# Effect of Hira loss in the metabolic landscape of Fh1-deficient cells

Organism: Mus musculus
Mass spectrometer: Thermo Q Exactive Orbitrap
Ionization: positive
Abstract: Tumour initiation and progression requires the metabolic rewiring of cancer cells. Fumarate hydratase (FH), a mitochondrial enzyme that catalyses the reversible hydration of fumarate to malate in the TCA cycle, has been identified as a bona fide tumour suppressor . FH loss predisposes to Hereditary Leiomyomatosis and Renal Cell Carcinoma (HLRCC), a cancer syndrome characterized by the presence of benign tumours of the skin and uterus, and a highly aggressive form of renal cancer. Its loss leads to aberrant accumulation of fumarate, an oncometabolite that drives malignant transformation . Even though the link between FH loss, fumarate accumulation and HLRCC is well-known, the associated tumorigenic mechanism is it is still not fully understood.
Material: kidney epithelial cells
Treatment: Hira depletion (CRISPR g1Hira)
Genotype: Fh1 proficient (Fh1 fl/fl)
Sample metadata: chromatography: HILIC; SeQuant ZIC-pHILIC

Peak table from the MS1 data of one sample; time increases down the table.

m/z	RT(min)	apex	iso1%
246.133	11.66	2.7e5	-
505.221	11.66	2.2e5	-
231.133	11.68	4.6e5	-
243.137	11.68	3.8e5	-
541.160	11.68	3.6e5	-
275.103	11.68	3.4e5	-
84.044	11.68	3.3e5	-
286.201	11.68	3.3e5	-
332.185	11.68	3.3e5	-
473.190	11.68	3.0e5	-
414.259	11.68	2.8e5	-
245.149	11.68	2.4e5	-
198.185	11.68	2.3e5	-
367.163	11.68	2.2e5	-
445.164	11.70	1.4e6	-
250.051	11.70	1.4e6	-
610.231	11.70	4.2e5	-
141.113	11.70	3.6e5	-
446.180	11.70	3.2e5	-
637.134	11.70	3.1e5	-
136.087	11.70	2.6e5	-
218.102	11.70	2.6e5	-
656.251	11.70	2.4e5	-
731.386	11.70	2.3e5	-
335.073	11.72	1.1e6	-
330.072	11.72	7.7e5	-
126.102	11.72	4.3e5	-
110.071	11.72	3.6e5	-
96.064	11.72	3.0e5	-
578.273	11.72	2.7e5	-
173.092	11.72	2.4e5	-
280.121	11.72	2.3e5	-
118.086	11.74	1.2e6	-
187.107	11.74	8.9e5	11
157.097	11.74	4.9e5	-
148.080	11.74	4.6e5	-
348.028	11.74	2.9e5	-
332.561	11.74	2.7e5	-
168.113	11.74	2.7e5	-
275.258	11.74	2.7e5	-
138.066	11.74	2.5e5	-
822.182	11.74	2.4e5	122
385.196	11.74	2.4e5	-
125.071	11.75	1.9e6	-
86.096	11.75	4.9e5	-
146.081	11.75	4.2e5	-
84.044	11.75	4.0e5	-
406.202	11.75	3.6e5	-
226.107	11.75	3.5e5	-
193.133	11.75	3.3e5	-
117.066	11.75	2.7e5	-
299.160	11.75	2.3e5	-
506.013	11.75	2.2e5	-
165.113	11.77	6.8e5	-
370.233	11.77	3.0e5	-
77.021	11.77	2.9e5	-
130.159	11.77	2.8e5	-
170.057	11.77	2.8e5	-
260.196	11.77	2.5e5	-
349.054	11.79	3.0e5	-
822.805	11.79	2.3e5	-
308.109	11.79	2.3e5	-
258.662	11.81	2.6e6	28
221.077	11.81	4.2e5	-
822.558	11.81	3.3e5	-
98.984	11.83	8.6e5	-
190.117	11.83	2.3e5	-
416.860	11.85	2.1e6	-
223.074	11.85	1.9e6	10
84.044	11.85	2.5e5	-
76.076	11.85	2.2e5	-
336.894	11.87	1.0e6	-
433.886	11.87	1.0e6	-
256.927	11.87	4.1e5	-
353.920	11.87	4.1e5	-
251.069	11.87	2.5e5	-
112.087	11.89	2.1e6	-
190.957	11.89	4.5e5	-
156.042	11.89	3.0e5	-
146.980	11.91	1.7e6	-
140.011	11.91	7.2e5	-
176.962	11.91	5.9e5	-
120.081	11.91	2.5e5	-
248.087	11.93	2.9e5	-
508.003	11.93	2.7e5	-
573.819	11.93	2.6e5	-
130.050	11.95	2.3e6	-
172.097	11.95	2.8e5	-
188.958	11.97	4.4e5	-
297.159	11.97	4.3e5	-
212.078	11.97	3.9e5	-
250.988	11.97	2.9e5	-
338.076	11.99	2.7e6	8
438.842	11.99	8.1e5	-
324.059	11.99	3.5e5	-
150.058	11.99	2.3e5	-
231.124	12.00	3.1e5	-
171.076	12.04	5.1e5	-
276.155	12.04	3.2e5	-
84.044	12.04	2.9e5	-
129.102	12.06	3.6e5	-
300.645	12.06	2.4e5	-
205.082	12.10	9.0e5	-
79.021	12.12	2.2e6	-
198.113	12.12	2.3e5	-
136.062	12.14	9.6e5	-
141.066	12.16	5.7e5	-
492.007	12.16	4.2e5	-
243.026	12.20	3.8e5	-
90.091	12.24	1.8e6	-
184.065	12.24	5.7e5	-
261.037	12.24	2.6e5	-
258.153	12.24	2.2e5	-
88.076	12.26	1.6e6	-
191.066	12.26	1.4e6	-
206.152	12.26	1.4e6	-
205.154	12.26	1.0e6	11
261.159	12.26	2.2e5	-
84.044	12.27	2.6e5	-
143.081	12.29	2.6e6	-
158.154	12.29	4.1e5	-
151.096	12.29	4.0e5	-
142.086	12.29	4.0e5	-
257.149	12.31	1.4e6	-
639.123	12.31	6.3e5	26
206.653	12.31	4.3e5	-
72.081	12.31	2.9e5	-
117.066	12.31	2.7e5	-
370.233	12.31	2.6e5	-
291.129	12.33	6.9e5	-
536.165	12.33	4.7e5	-
273.037	12.33	3.7e5	-
198.123	12.33	2.8e5	-
484.276	12.33	2.6e5	-
88.076	12.35	2.0e6	-
383.217	12.35	1.9e6	25
184.065	12.35	5.7e5	-
160.076	12.35	4.5e5	-
101.060	12.35	2.8e5	-
212.121	12.35	2.4e5	-
212.012	12.35	2.3e5	-
300.645	12.35	2.3e5	-
120.065	12.37	1.2e6	-
395.160	12.37	8.3e5	-
519.178	12.37	7.5e5	16
98.984	12.37	6.7e5	-
589.043	12.37	6.6e5	-
567.061	12.37	4.6e5	-
135.101	12.37	4.1e5	-
500.022	12.37	3.2e5	-
665.037	12.37	3.1e5	-
86.096	12.37	2.4e5	-
232.117	12.41	3.3e5	-
186.016	12.45	2.5e6	-
213.094	12.45	1.5e6	-
175.144	12.47	7.9e5	-
228.123	12.47	5.1e5	-
134.045	12.49	7.7e5	-
164.128	12.49	7.5e5	-
88.039	12.49	2.8e5	-
88.076	12.51	1.6e6	-
177.051	12.51	1.3e6	-
207.998	12.51	3.7e5	-
262.143	12.51	2.2e5	-
364.065	12.53	3.0e5	-
427.094	12.54	1.7e6	16
184.082	12.54	4.0e5	-
195.122	12.54	3.4e5	-
84.044	12.56	2.5e5	-
202.180	12.56	2.3e5	-
327.596	12.58	5.3e5	31
380.173	12.58	4.0e5	-
106.086	12.58	2.5e5	-
212.115	12.60	5.8e5	-
219.174	12.60	5.7e5	-
719.089	12.60	5.2e5	-
86.071	12.60	2.3e5	-
331.201	12.60	2.2e5	-
98.983	12.62	5.6e5	-
212.072	12.62	5.1e5	-
196.080	12.62	4.1e5	-
243.026	12.62	3.9e5	-
278.063	12.62	3.5e5	-
567.969	12.62	2.9e5	-
261.037	12.64	4.1e5	-
84.044	12.64	2.4e5	-
127.039	12.64	2.4e5	-
605.978	12.64	2.3e5	-
245.149	12.64	2.3e5	-
400.243	12.66	2.4e6	22
136.062	12.66	1.4e6	-
559.157	12.66	4.8e5	-
529.970	12.66	4.5e5	-
225.015	12.66	3.8e5	-
375.114	12.66	3.2e5	-
164.067	12.66	3.2e5	-
126.999	12.66	2.4e5	-
422.184	12.66	2.3e5	-
212.103	12.68	2.5e6	-
212.108	12.68	1.7e6	-
525.029	12.68	1.1e6	10
212.078	12.68	9.4e5	-
98.983	12.68	6.0e5	-
100.112	12.68	4.0e5	-
79.021	12.70	2.3e6	-
570.998	12.70	6.8e5	16
529.986	12.70	6.5e5	-
180.159	12.70	2.4e5	-
187.097	12.70	2.3e5	-
442.146	12.72	1.1e6	-
277.102	12.72	6.5e5	-
168.069	12.72	4.6e5	-
195.088	12.74	6.8e5	-
215.102	12.74	4.9e5	-
113.090	12.74	3.1e5	-
190.117	12.74	2.4e5	-
567.969	12.74	2.3e5	-
744.081	12.76	5.1e5	-
225.134	12.76	3.2e5	-
139.018	12.76	3.1e5	-
212.072	12.76	3.0e5	-
180.102	12.76	2.7e5	-
212.175	12.76	2.6e5	-
291.640	12.78	3.5e5	-
280.121	12.78	2.9e5	-
305.097	12.82	8.9e5	-
184.065	12.82	3.3e5	-
218.102	12.82	2.9e5	-
125.071	12.84	1.7e6	-
353.206	12.84	4.0e5	-
372.545	12.84	3.7e5	-
244.118	12.84	3.5e5	-
396.167	12.84	3.0e5	-
102.055	12.85	3.1e5	-
135.101	12.85	2.9e5	-
171.076	12.85	2.8e5	-
170.081	12.85	2.7e5	-
173.092	12.85	2.6e5	-
212.069	12.85	2.5e5	-
618.322	12.85	2.5e5	-
394.188	12.85	2.5e5	-
186.221	12.87	2.7e5	-
137.071	12.91	1.5e6	-
212.111	12.91	6.5e5	-
188.115	12.93	7.7e5	-
130.159	12.93	2.4e5	-
779.516	12.95	4.6e5	-
779.606	12.95	4.0e5	-
375.223	12.95	3.8e5	-
370.233	12.95	2.5e5	-
404.025	12.99	7.0e5	-
365.206	13.01	6.3e5	-
288.144	13.01	3.8e5	-
253.179	13.01	2.7e5	-
344.227	13.01	2.4e5	-
831.193	13.03	3.6e5	-
291.082	13.03	2.4e5	-
444.030	13.05	3.1e5	-
438.178	13.05	2.3e5	-
90.091	13.07	2.2e6	-
659.823	13.07	2.7e5	-
144.085	13.07	2.3e5	-
214.646	13.09	1.3e6	22
158.081	13.09	4.8e5	-
714.893	13.09	4.3e5	-
183.078	13.09	3.0e5	-
857.465	13.09	2.6e5	-
110.060	13.09	2.4e5	-
213.094	13.11	1.7e6	-
277.102	13.11	7.4e5	-
79.021	13.13	2.2e6	-
746.096	13.13	1.1e6	21
313.175	13.13	5.8e5	-
98.983	13.13	5.4e5	-
391.284	13.13	4.2e5	-
355.018	13.13	2.4e5	-
830.858	13.15	3.6e5	-
332.185	13.15	3.2e5	-
101.060	13.15	3.0e5	-
138.068	13.15	2.9e5	-
212.130	13.15	2.8e5	-
139.087	13.15	2.2e5	-
364.704	13.17	2.7e5	-
212.058	13.17	2.5e5	-
714.474	13.18	6.7e5	-
364.202	13.18	3.1e5	-
336.180	13.18	3.0e5	-
212.118	13.18	2.9e5	-
369.249	13.20	1.6e6	23
185.128	13.20	1.0e6	26
245.076	13.22	8.6e5	-
213.094	13.24	1.6e6	-
136.022	13.24	5.2e5	-
474.174	13.24	4.0e5	-
179.630	13.24	3.4e5	-
467.996	13.24	2.7e5	-
88.076	13.26	1.9e6	-
249.072	13.26	5.8e5	-
141.113	13.26	3.2e5	-
99.055	13.26	3.1e5	-
212.120	13.26	2.4e5	-
714.392	13.28	5.4e5	-
151.096	13.28	3.7e5	-
179.128	13.30	2.0e6	-
715.058	13.30	4.1e5	-
823.594	13.30	4.0e5	-
659.591	13.30	3.4e5	-
86.096	13.30	3.0e5	-
744.770	13.32	3.7e5	-
857.367	13.32	2.6e5	-
258.153	13.32	2.3e5	-
406.202	13.32	2.3e5	-
714.558	13.34	1.0e6	145
779.424	13.36	7.3e5	-
659.745	13.38	3.9e5	-
779.789	13.40	5.9e5	-
714.640	13.42	1.7e6	-
779.607	13.42	5.9e5	-
79.021	13.44	2.2e6	-
202.647	13.44	5.1e5	-
714.391	13.44	4.7e5	-
139.050	13.44	4.2e5	-
715.060	13.46	4.8e5	-
212.075	13.46	4.1e5	-
506.958	13.48	4.2e5	-
502.002	13.50	2.7e6	13
484.975	13.50	1.2e6	-
444.031	13.50	3.8e5	-
779.242	13.50	3.4e5	-
306.075	13.50	2.3e5	-
618.072	13.51	2.4e6	-
255.097	13.51	1.4e6	13
243.158	13.51	9.4e5	32
830.944	13.51	4.4e5	-
223.096	13.53	2.3e5	-
262.143	13.55	2.4e5	-
779.517	13.57	6.5e5	-
212.131	13.57	2.5e5	-
659.746	13.61	4.9e5	-
155.081	13.61	2.7e5	-
170.081	13.61	2.4e5	-
705.938	13.63	1.5e6	-
190.107	13.63	9.1e5	-
823.759	13.63	5.0e5	-
857.568	13.63	4.5e5	-
744.677	13.63	3.8e5	-
744.586	13.63	3.3e5	-
86.071	13.63	2.8e5	-
620.197	13.63	2.3e5	-
277.199	13.63	2.3e5	-
714.474	13.65	9.4e5	131
618.448	13.65	6.3e5	-
714.975	13.65	5.3e5	-
831.025	13.65	5.1e5	-
618.574	13.65	5.1e5	-
660.132	13.65	2.5e5	-
212.072	13.65	2.2e5	-
706.081	13.67	1.5e6	-
779.425	13.67	4.3e5	-
659.977	13.67	3.1e5	-
779.974	13.67	2.9e5	-
705.794	13.69	4.8e5	-
659.824	13.69	4.8e5	-
177.054	13.69	4.0e5	-
714.306	13.69	2.7e5	-
706.510	13.71	7.8e5	-
779.698	13.71	5.7e5	-
823.425	13.71	5.6e5	86
779.334	13.71	5.0e5	-
246.133	13.71	3.1e5	-
706.367	13.73	1.2e6	-
706.654	13.73	5.0e5	-
659.901	13.73	3.3e5	-
617.822	13.75	1.9e6	-
714.724	13.75	1.4e6	-
537.165	13.75	2.4e5	-
779.790	13.77	3.5e5	-
715.142	13.77	2.2e5	-
74.097	13.81	2.0e6	-
136.112	13.81	1.6e6	-
102.128	13.81	1.3e6	-
74.060	13.81	1.0e6	-
113.071	13.81	8.9e5	-
92.071	13.81	5.2e5	-
89.071	13.81	4.3e5	-
100.076	13.81	3.8e5	-
86.096	13.81	3.0e5	-
122.081	13.81	2.9e5	-
180.086	13.81	2.5e5	-
619.821	13.81	2.4e5	-
767.411	13.81	2.2e5	-
830.861	13.83	3.7e5	-
857.265	13.83	2.5e5	-
618.198	13.85	1.6e6	-
212.121	13.85	2.8e5	-
161.128	13.87	2.4e6	8
714.472	13.87	6.7e5	-
144.102	13.87	5.7e5	-
857.367	13.87	3.1e5	-
706.224	13.88	1.4e6	-
